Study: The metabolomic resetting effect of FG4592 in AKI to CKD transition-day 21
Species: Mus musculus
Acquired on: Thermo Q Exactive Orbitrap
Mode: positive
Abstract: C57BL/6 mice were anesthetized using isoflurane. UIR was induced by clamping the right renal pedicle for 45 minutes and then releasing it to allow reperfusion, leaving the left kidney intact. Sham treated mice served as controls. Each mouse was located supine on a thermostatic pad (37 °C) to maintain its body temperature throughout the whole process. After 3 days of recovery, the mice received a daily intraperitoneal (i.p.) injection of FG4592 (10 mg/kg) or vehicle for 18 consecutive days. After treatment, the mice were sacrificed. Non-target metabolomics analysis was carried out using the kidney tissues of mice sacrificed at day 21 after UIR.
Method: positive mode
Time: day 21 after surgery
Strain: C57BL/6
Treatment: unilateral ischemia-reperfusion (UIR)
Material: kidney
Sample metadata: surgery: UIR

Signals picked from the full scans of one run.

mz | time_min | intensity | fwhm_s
167.1 | 1.96 | 6.9e5 | 6
210.1 | 1.96 | 5.6e5 | 6
428.0 | 1.96 | 4.6e5 | 14
252.1 | 1.96 | 4.4e5 | 8
154.1 | 1.96 | 4.2e5 | 13
351.2 | 1.96 | 3.6e5 | 11
125.1 | 1.96 | 3.1e5 | 15
188.1 | 1.96 | 2.6e5 | 8
176.0 | 1.98 | 2.3e6 | 5
324.2 | 1.98 | 1.9e6 | 13
171.1 | 1.98 | 1.9e6 | 17
283.1 | 1.98 | 1.8e6 | 6
244.1 | 1.98 | 1.4e6 | 6
112.0 | 1.98 | 1.3e6 | 6
233.1 | 1.98 | 1.0e6 | 9
129.1 | 1.98 | 6.8e5 | 19
180.1 | 1.98 | 4.9e5 | 26
153.1 | 1.98 | 4.0e5 | 17
199.1 | 1.98 | 3.5e5 | 8
163.0 | 1.98 | 3.4e5 | 6
163.1 | 1.98 | 1.7e5 | 12
99.0 | 2.01 | 2.1e6 | 5
176.1 | 2.01 | 1.9e6 | 6
431.0 | 2.01 | 1.7e6 | 7
184.1 | 2.01 | 1.2e6 | 8
112.1 | 2.01 | 5.8e5 | 15
169.1 | 2.01 | 3.4e5 | 9
167.1 | 2.01 | 3.1e5 | 14
238.1 | 2.01 | 2.2e5 | 9
224.1 | 2.03 | 2.6e6 | 5
189.1 | 2.03 | 2.5e6 | 4
219.1 | 2.03 | 2.3e6 | 5
144.1 | 2.03 | 1.1e6 | 14
341.0 | 2.03 | 1.1e6 | 4
228.1 | 2.03 | 6.8e5 | 5
107.1 | 2.03 | 5.4e5 | 19
203.1 | 2.03 | 4.2e5 | 10
239.1 | 2.03 | 3.2e5 | 14
211.1 | 2.03 | 1.8e5 | 19
134.0 | 2.05 | 2.7e6 | 7
248.1 | 2.05 | 2.1e6 | 5
173.1 | 2.05 | 2.1e6 | 5
177.5 | 2.05 | 1.9e6 | 4
222.0 | 2.05 | 1.3e6 | 8
172.1 | 2.05 | 1.0e6 | 8
186.1 | 2.05 | 1.0e6 | 4
391.3 | 2.05 | 8.8e5 | 276
193.1 | 2.05 | 8.7e5 | 6
276.1 | 2.05 | 8.6e5 | 6
304.1 | 2.05 | 8.0e5 | 5
180.1 | 2.05 | 4.9e5 | 12
209.1 | 2.05 | 4.7e5 | 5
266.1 | 2.05 | 4.1e5 | 6
324.1 | 2.05 | 3.8e5 | 8
175.1 | 2.05 | 2.4e5 | 15
141.1 | 2.05 | 2.1e5 | 16
87.1 | 2.05 | 1.9e5 | 29
250.1 | 2.07 | 2.7e6 | 4
158.1 | 2.07 | 2.6e6 | 5
247.1 | 2.07 | 2.5e6 | 3
217.2 | 2.07 | 2.5e6 | 8
168.1 | 2.07 | 2.5e6 | 5
151.1 | 2.07 | 2.4e6 | 9
143.1 | 2.07 | 2.3e6 | 5
154.0 | 2.07 | 2.2e6 | 5
274.1 | 2.07 | 2.2e6 | 5
229.2 | 2.07 | 2.2e6 | 9
190.1 | 2.07 | 1.9e6 | 3
154.0 | 2.07 | 1.7e6 | 8
114.0 | 2.07 | 1.7e6 | 5
326.1 | 2.07 | 1.7e6 | 5
226.1 | 2.07 | 1.6e6 | 5
151.1 | 2.07 | 1.6e6 | 17
245.1 | 2.07 | 1.6e6 | 5
216.1 | 2.07 | 1.5e6 | 5
231.1 | 2.07 | 1.5e6 | 5
385.1 | 2.07 | 1.4e6 | 3
271.1 | 2.07 | 1.3e6 | 6
261.1 | 2.07 | 1.3e6 | 6
172.1 | 2.07 | 1.3e6 | 5
159.0 | 2.07 | 1.2e6 | 6
189.1 | 2.07 | 1.1e6 | 5
100.0 | 2.07 | 1.1e6 | 6
343.2 | 2.07 | 1.0e6 | 4
365.2 | 2.07 | 1.0e6 | 5
228.1 | 2.07 | 8.7e5 | 6
156.1 | 2.07 | 8.2e5 | 5
196.1 | 2.07 | 8.0e5 | 5
230.1 | 2.07 | 7.9e5 | 6
230.1 | 2.07 | 7.8e5 | 6
157.1 | 2.07 | 7.7e5 | 5
161.1 | 2.07 | 7.0e5 | 7
283.1 | 2.07 | 6.7e5 | 8
92.7 | 2.07 | 6.4e5 | 6
234.1 | 2.07 | 6.4e5 | 4
170.1 | 2.07 | 6.1e5 | 7
151.1 | 2.07 | 6.0e5 | 6
237.2 | 2.07 | 4.5e5 | 6
214.1 | 2.07 | 3.5e5 | 5
211.1 | 2.07 | 3.3e5 | 10
332.1 | 2.07 | 3.0e5 | 7
161.1 | 2.07 | 2.7e5 | 47
334.1 | 2.07 | 2.3e5 | 12
779.4 | 2.07 | 2.2e5 | 9
158.1 | 2.09 | 1.3e6 | 8
327.0 | 2.09 | 8.1e5 | 6
142.1 | 2.09 | 4.7e5 | 29
180.1 | 2.09 | 3.2e5 | 12
194.1 | 2.11 | 2.2e6 | 5
326.1 | 2.11 | 1.1e6 | 5
95.0 | 2.11 | 5.8e5 | 5
241.2 | 2.11 | 5.6e5 | 9
229.1 | 2.11 | 3.4e5 | 12
195.1 | 2.11 | 2.8e5 | 18
132.1 | 2.13 | 2.2e6 | 5
118.1 | 2.13 | 1.0e6 | 7
267.1 | 2.13 | 1.0e6 | 6
111.1 | 2.13 | 8.6e5 | 7
164.1 | 2.13 | 5.6e5 | 4
221.1 | 2.13 | 5.0e5 | 33
165.0 | 2.13 | 4.3e5 | 9
363.1 | 2.13 | 4.0e5 | 5
146.1 | 2.13 | 3.9e5 | 156
91.1 | 2.13 | 3.4e5 | 5
153.1 | 2.13 | 3.3e5 | 9
187.1 | 2.13 | 3.2e5 | 16
214.1 | 2.13 | 2.9e5 | 6
171.1 | 2.15 | 2.0e6 | 6
98.5 | 2.15 | 1.2e6 | 7
144.1 | 2.15 | 8.9e5 | 7
126.0 | 2.15 | 7.6e5 | 8
110.0 | 2.15 | 7.1e5 | 15
83.1 | 2.15 | 6.9e5 | 10
132.0 | 2.15 | 6.5e5 | 27
164.1 | 2.15 | 5.1e5 | 6
281.2 | 2.15 | 4.7e5 | 214
129.1 | 2.15 | 4.7e5 | 9
155.1 | 2.15 | 4.2e5 | 19
322.1 | 2.15 | 2.6e5 | 7
169.1 | 2.15 | 2.5e5 | 13
112.1 | 2.15 | 2.3e5 | 7
122.1 | 2.15 | 2.0e5 | 56
245.2 | 2.15 | 1.6e5 | 26
205.1 | 2.18 | 2.6e6 | 24
132.1 | 2.18 | 2.1e6 | 9
116.1 | 2.18 | 1.8e6 | 9
159.0 | 2.18 | 1.7e6 | 6
114.0 | 2.18 | 1.6e6 | 69
155.0 | 2.18 | 1.2e6 | 45
183.0 | 2.18 | 1.2e6 | 48
114.1 | 2.18 | 9.7e5 | 115
154.1 | 2.18 | 7.9e5 | 6
106.1 | 2.18 | 4.2e5 | 139
93.1 | 2.18 | 4.2e5 | 53
188.1 | 2.18 | 1.9e5 | 33
174.1 | 2.18 | 1.9e5 | 9
193.1 | 2.18 | 1.6e5 | 22
183.1 | 2.20 | 1.5e6 | 7
89.1 | 2.20 | 5.4e5 | 10
99.0 | 2.23 | 1.8e6 | 34
136.1 | 2.23 | 1.4e6 | 10
128.1 | 2.23 | 1.2e6 | 9
151.1 | 2.23 | 5.4e5 | 6
154.1 | 2.23 | 5.2e5 | 12
237.2 | 2.23 | 3.8e5 | 13
99.1 | 2.23 | 3.1e5 | 7
168.1 | 2.23 | 2.7e5 | 15
140.0 | 2.23 | 2.3e5 | 23
235.0 | 2.23 | 2.2e5 | 15
261.1 | 2.23 | 1.8e5 | 19
179.1 | 2.23 | 1.7e5 | 7
127.0 | 2.25 | 2.8e6 | 6
144.1 | 2.25 | 8.4e5 | 9
140.1 | 2.25 | 4.2e5 | 15
140.0 | 2.25 | 3.2e5 | 19
152.1 | 2.25 | 2.4e5 | 7
171.1 | 2.28 | 1.9e6 | 7
101.1 | 2.28 | 1.8e6 | 12
104.1 | 2.28 | 1.8e6 | 58
151.1 | 2.28 | 6.7e5 | 6
129.1 | 2.28 | 5.7e5 | 9
83.1 | 2.28 | 5.5e5 | 91
169.1 | 2.28 | 2.7e5 | 10
100.1 | 2.28 | 2.4e5 | 21
147.1 | 2.28 | 2.3e5 | 12
116.1 | 2.30 | 2.1e6 | 28
144.1 | 2.30 | 9.8e5 | 25
190.0 | 2.30 | 5.1e5 | 142
131.0 | 2.32 | 4.8e5 | 217
137.1 | 2.32 | 3.4e5 | 13
167.1 | 2.32 | 3.1e5 | 26
211.1 | 2.32 | 2.0e5 | 32
205.1 | 2.35 | 2.6e6 | 10
182.1 | 2.35 | 1.3e6 | 9
144.1 | 2.35 | 8.0e5 | 13
364.1 | 2.35 | 3.6e5 | 10
153.1 | 2.35 | 3.5e5 | 18
140.1 | 2.35 | 3.4e5 | 16
276.1 | 2.35 | 2.9e5 | 12
217.2 | 2.35 | 2.5e5 | 30
